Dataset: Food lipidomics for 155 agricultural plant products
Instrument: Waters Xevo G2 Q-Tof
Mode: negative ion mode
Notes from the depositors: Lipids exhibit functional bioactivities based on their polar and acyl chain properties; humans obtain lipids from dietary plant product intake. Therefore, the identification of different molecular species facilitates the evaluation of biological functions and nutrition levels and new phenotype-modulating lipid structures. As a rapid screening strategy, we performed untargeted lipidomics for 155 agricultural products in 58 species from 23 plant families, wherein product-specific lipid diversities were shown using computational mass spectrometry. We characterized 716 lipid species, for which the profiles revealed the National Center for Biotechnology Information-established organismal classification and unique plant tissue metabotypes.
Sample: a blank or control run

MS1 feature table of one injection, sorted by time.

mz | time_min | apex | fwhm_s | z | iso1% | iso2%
221.846 | 7.68 | 5.0e2 | 2 | - | - | -
146.879 | 7.68 | 1.6e2 | 3 | - | - | -
133.041 | 7.68 | 1.2e2 | 1 | - | - | -
219.846 | 7.69 | 4.8e2 | 3 | - | - | -
223.838 | 7.69 | 1.8e2 | 3 | - | - | -
139.011 | 7.69 | 2.9e2 | 2 | - | - | -
142.881 | 7.70 | 4.1e2 | 2 | - | - | -
100.934 | 7.70 | 2.6e2 | 2 | - | - | -
130.042 | 7.70 | 2.0e2 | 1 | - | - | -
671.461 | 7.71 | 2.2e2 | 3 | - | - | -
157.049 | 7.72 | 1.9e2 | 2 | - | - | -
201.962 | 7.72 | 2.5e2 | 3 | - | - | -
158.974 | 7.72 | 1.8e2 | 1 | - | - | -
199.804 | 7.73 | 4.8e2 | 2 | - | - | -
324.711 | 7.73 | 2.4e2 | 3 | - | - | -
160.844 | 7.73 | 1.7e2 | 4 | - | - | -
119.950 | 7.73 | 4.8e2 | 3 | - | - | -
243.900 | 7.73 | 1.9e2 | 2 | - | - | -
164.836 | 7.73 | 1.6e2 | 2 | - | - | -
137.037 | 7.74 | 2.6e2 | 2 | - | - | -
257.818 | 7.74 | 3.7e2 | 4 | - | - | -
187.940 | 7.74 | 2.7e2 | 2 | - | - | -
119.945 | 7.74 | 2.2e2 | 3 | - | - | -
286.753 | 7.74 | 1.5e2 | 3 | - | - | -
318.722 | 7.75 | 2.3e2 | 2 | - | - | -
122.035 | 7.75 | 1.8e2 | 3 | - | - | -
344.183 | 7.75 | 3.5e2 | 3 | - | - | -
158.888 | 7.75 | 1.6e2 | 2 | - | - | -
148.051 | 7.76 | 2.1e2 | 3 | - | - | -
299.863 | 7.76 | 1.4e2 | 3 | - | - | -
162.843 | 7.77 | 2.6e2 | 3 | - | - | -
430.635 | 7.77 | 2.5e2 | 3 | - | - | -
191.856 | 7.77 | 2.0e2 | 3 | - | - | -
146.878 | 7.77 | 1.4e2 | 4 | - | - | -
286.757 | 7.78 | 3.5e2 | 3 | - | - | -
671.471 | 7.78 | 1.7e2 | 3 | - | - | -
127.050 | 7.78 | 1.4e2 | 4 | - | - | -
100.933 | 7.78 | 3.7e2 | 1 | - | - | -
299.202 | 7.79 | 4.2e2 | 4 | - | - | -
255.826 | 7.79 | 3.6e2 | 1 | - | - | -
123.057 | 7.79 | 2.7e2 | 3 | - | - | -
695.465 | 7.79 | 1.9e2 | 3 | - | - | -
174.860 | 7.79 | 1.6e2 | 1 | - | - | -
107.022 | 7.79 | 1.6e2 | 4 | - | - | -
106.040 | 7.79 | 2.7e2 | 7 | - | - | -
124.052 | 7.79 | 1.3e2 | 5 | - | - | -
243.905 | 7.80 | 2.9e2 | 3 | - | - | -
119.025 | 7.80 | 2.6e2 | 2 | - | - | -
121.038 | 7.80 | 1.4e2 | 1 | - | - | -
162.896 | 7.80 | 1.6e2 | 2 | - | - | -
494.106 | 7.81 | 1.6e2 | 2 | - | - | -
156.059 | 7.81 | 2.4e2 | 1 | - | - | -
136.053 | 7.81 | 2.4e2 | 3 | - | - | -
100.933 | 7.82 | 2.5e2 | 2 | - | - | -
162.839 | 7.82 | 2.3e2 | 2 | - | - | -
182.837 | 7.82 | 2.1e2 | 2 | - | - | -
134.036 | 7.83 | 2.4e2 | 4 | - | - | -
139.004 | 7.83 | 4.0e2 | 2 | - | - | -
324.712 | 7.83 | 3.0e2 | 2 | - | - | -
221.841 | 7.84 | 3.2e2 | 3 | - | - | -
138.021 | 7.84 | 2.7e2 | 2 | - | - | -
137.034 | 7.84 | 2.7e2 | 3 | - | - | -
257.822 | 7.84 | 2.5e2 | 3 | - | - | -
430.624 | 7.84 | 1.7e2 | 5 | - | - | -
160.842 | 7.85 | 2.5e2 | 3 | - | - | -
146.879 | 7.85 | 1.7e2 | 2 | - | - | -
119.947 | 7.86 | 2.2e2 | 1 | - | - | -
199.805 | 7.86 | 4.3e2 | 2 | - | - | -
191.015 | 7.86 | 2.8e2 | 1 | - | - | -
221.849 | 7.87 | 2.0e2 | 3 | - | - | -
146.965 | 7.87 | 5.6e2 | 9 | - | - | -
137.024 | 7.87 | 3.7e2 | 1 | - | - | -
107.022 | 7.87 | 1.6e2 | 2 | - | - | -
204.934 | 7.87 | 1.3e2 | 2 | - | - | -
158.892 | 7.88 | 1.9e2 | 2 | - | - | -
121.038 | 7.88 | 1.8e2 | 2 | - | - | -
671.469 | 7.88 | 2.2e2 | 2 | - | - | -
243.895 | 7.89 | 2.7e2 | 3 | - | - | -
191.020 | 7.89 | 1.6e2 | 3 | - | - | -
324.707 | 7.90 | 4.5e2 | 3 | - | - | -
100.930 | 7.90 | 1.9e2 | 2 | - | - | -
146.879 | 7.90 | 1.6e2 | 2 | - | - | -
318.715 | 7.90 | 2.0e2 | 2 | - | - | -
139.010 | 7.90 | 4.3e2 | 3 | - | - | -
162.836 | 7.90 | 2.3e2 | 3 | - | - | -
130.042 | 7.90 | 1.4e2 | 2 | - | - | -
430.620 | 7.91 | 2.0e2 | 1 | - | - | -
255.823 | 7.92 | 2.8e2 | 1 | - | - | -
157.931 | 7.92 | 2.4e2 | 2 | - | - | -
139.005 | 7.93 | 3.0e2 | 3 | - | - | -
158.974 | 7.93 | 2.2e2 | 2 | - | - | -
286.752 | 7.93 | 1.4e2 | 4 | - | - | -
100.933 | 7.93 | 3.0e2 | 2 | - | - | -
124.052 | 7.93 | 2.1e2 | 2 | - | - | -
199.815 | 7.93 | 1.4e2 | 3 | - | - | -
162.841 | 7.93 | 2.3e2 | 5 | - | - | -
148.049 | 7.93 | 1.5e2 | 4 | - | - | -
494.106 | 7.94 | 3.0e2 | 3 | - | - | -
221.845 | 7.94 | 4.5e2 | 2 | - | - | -
127.052 | 7.94 | 1.3e2 | 2 | - | - | -
144.022 | 7.94 | 1.2e2 | 1 | - | - | -
136.052 | 7.95 | 3.5e2 | 2 | - | - | -
121.042 | 7.95 | 1.4e2 | 2 | - | - | -
181.071 | 7.95 | 1.5e2 | 2 | - | - | -
158.977 | 7.96 | 3.1e2 | 2 | - | - | -
243.899 | 7.96 | 2.5e2 | 2 | - | - | -
432.627 | 7.96 | 1.5e2 | 1 | - | - | -
322.720 | 7.96 | 4.5e2 | 4 | - | - | -
182.841 | 7.96 | 1.8e2 | 2 | - | - | -
191.858 | 7.97 | 2.5e2 | 2 | - | - | -
157.928 | 7.97 | 3.7e2 | 2 | - | - | -
123.057 | 7.97 | 1.9e2 | 4 | - | - | -
219.848 | 7.98 | 3.8e2 | 1 | - | - | -
318.720 | 7.98 | 2.3e2 | 2 | - | - | -
142.880 | 7.98 | 1.6e2 | 3 | - | - | -
221.840 | 7.98 | 3.9e2 | 3 | - | - | -
106.040 | 7.98 | 2.4e2 | 3 | - | - | -
134.034 | 7.99 | 4.1e2 | 1 | - | - | -
121.038 | 7.99 | 2.2e2 | 2 | - | - | -
107.029 | 7.99 | 1.8e2 | 3 | - | - | -
187.938 | 8.00 | 2.2e2 | 1 | - | - | -
288.758 | 8.00 | 1.9e2 | 2 | - | - | -
137.012 | 8.00 | 1.3e2 | 2 | - | - | -
671.475 | 8.00 | 2.0e2 | 4 | - | - | -
259.814 | 8.00 | 1.5e2 | 2 | - | - | -
144.880 | 8.01 | 4.5e2 | 3 | - | - | -
120.057 | 8.01 | 1.6e2 | 3 | - | - | -
695.459 | 8.01 | 1.4e2 | 2 | - | - | -
182.836 | 8.02 | 2.6e2 | 4 | - | - | -
161.894 | 8.02 | 1.4e2 | 3 | - | - | -
322.708 | 8.03 | 5.0e2 | 1 | - | - | -
255.822 | 8.03 | 3.0e2 | 4 | - | - | -
100.932 | 8.03 | 3.4e2 | 1 | - | - | -
162.838 | 8.03 | 2.0e2 | 3 | - | - | -
138.020 | 8.03 | 2.3e2 | 2 | - | - | -
201.953 | 8.03 | 1.7e2 | 5 | - | - | -
134.038 | 8.04 | 3.0e2 | 3 | - | - | -
324.716 | 8.05 | 4.0e2 | 1 | - | - | -
107.022 | 8.05 | 1.7e2 | 2 | - | - | -
157.050 | 8.05 | 1.4e2 | 2 | - | - | -
146.968 | 8.06 | 3.9e2 | 2 | - | - | -
162.889 | 8.06 | 2.8e2 | 2 | - | - | -
671.458 | 8.06 | 2.1e2 | 3 | - | - | -
100.936 | 8.06 | 3.8e2 | 1 | - | - | -
189.861 | 8.06 | 1.8e2 | 2 | - | - | -
112.983 | 8.06 | 1.4e2 | 1 | - | - | -
156.058 | 8.06 | 1.4e2 | 2 | - | - | -
110.030 | 8.07 | 3.2e2 | 1 | - | - | -
221.841 | 8.07 | 3.0e2 | 1 | - | - | -
199.804 | 8.08 | 4.2e2 | 4 | - | - | -
319.234 | 8.08 | 1.7e2 | 3 | - | - | -
231.934 | 8.08 | 4.5e2 | 1 | - | - | -
119.945 | 8.09 | 1.8e2 | 2 | - | - | -
432.630 | 8.09 | 1.6e2 | 3 | - | - | -
148.051 | 8.09 | 2.1e2 | 2 | - | - | -
485.288 | 8.10 | 3.6e2 | 1 | - | - | -
430.623 | 8.10 | 4.2e2 | 2 | - | - | -
257.819 | 8.10 | 2.5e2 | 3 | - | - | -
324.712 | 8.10 | 2.2e2 | 3 | - | - | -
123.056 | 8.11 | 1.9e2 | 4 | - | - | -
134.037 | 8.11 | 2.6e2 | 2 | - | - | -
181.938 | 8.11 | 2.4e2 | 10 | - | - | -
144.879 | 8.11 | 4.8e2 | 4 | - | - | -
139.007 | 8.11 | 2.5e2 | 3 | - | - | -
107.022 | 8.12 | 4.2e2 | 2 | - | - | -
100.929 | 8.12 | 1.6e2 | 2 | - | - | -
187.941 | 8.12 | 1.3e2 | 2 | - | - | -
169.020 | 8.12 | 1.3e2 | 2 | - | - | -
160.841 | 8.13 | 2.9e2 | 4 | - | - | -
320.716 | 8.14 | 4.6e2 | 5 | - | - | -
121.036 | 8.14 | 1.8e2 | 3 | - | - | -
245.896 | 8.14 | 1.7e2 | 3 | - | - | -
288.756 | 8.14 | 1.4e2 | 3 | - | - | -
293.176 | 8.14 | 1.3e2 | 2 | - | - | -
121.028 | 8.15 | 1.5e2 | 3 | - | - | -
158.974 | 8.16 | 4.3e2 | 3 | - | - | -
255.821 | 8.16 | 4.0e2 | 5 | - | - | -
286.757 | 8.16 | 2.3e2 | 2 | - | - | -
193.854 | 8.16 | 2.1e2 | 2 | - | - | -
142.882 | 8.17 | 4.4e2 | 7 | - | - | -
130.042 | 8.17 | 4.0e2 | 1 | - | - | -
146.880 | 8.17 | 2.6e2 | 3 | - | - | -
107.022 | 8.17 | 1.9e2 | 2 | - | - | -
142.040 | 8.17 | 1.2e2 | 2 | - | - | -
219.842 | 8.17 | 5.6e2 | 1 | - | - | -
148.052 | 8.17 | 2.0e2 | 2 | - | - | -
123.059 | 8.17 | 1.5e2 | 2 | - | - | -
322.719 | 8.18 | 5.2e2 | 5 | - | - | -
144.879 | 8.18 | 4.5e2 | 3 | - | - | -
123.052 | 8.18 | 3.5e2 | 1 | - | - | -
187.944 | 8.18 | 2.7e2 | 2 | - | - | -
189.859 | 8.18 | 1.5e2 | 2 | - | - | -
357.876 | 8.18 | 1.3e2 | 2 | - | - | -
119.023 | 8.19 | 4.2e2 | 3 | - | - | -
162.835 | 8.19 | 2.0e2 | 3 | - | - | -
174.954 | 8.20 | 1.4e2 | 1 | - | - | -
318.720 | 8.20 | 3.5e2 | 3 | - | - | -
136.048 | 8.20 | 2.4e2 | 2 | - | - | -
288.757 | 8.21 | 1.7e2 | 3 | - | - | -
119.947 | 8.21 | 1.5e2 | 2 | - | - | -
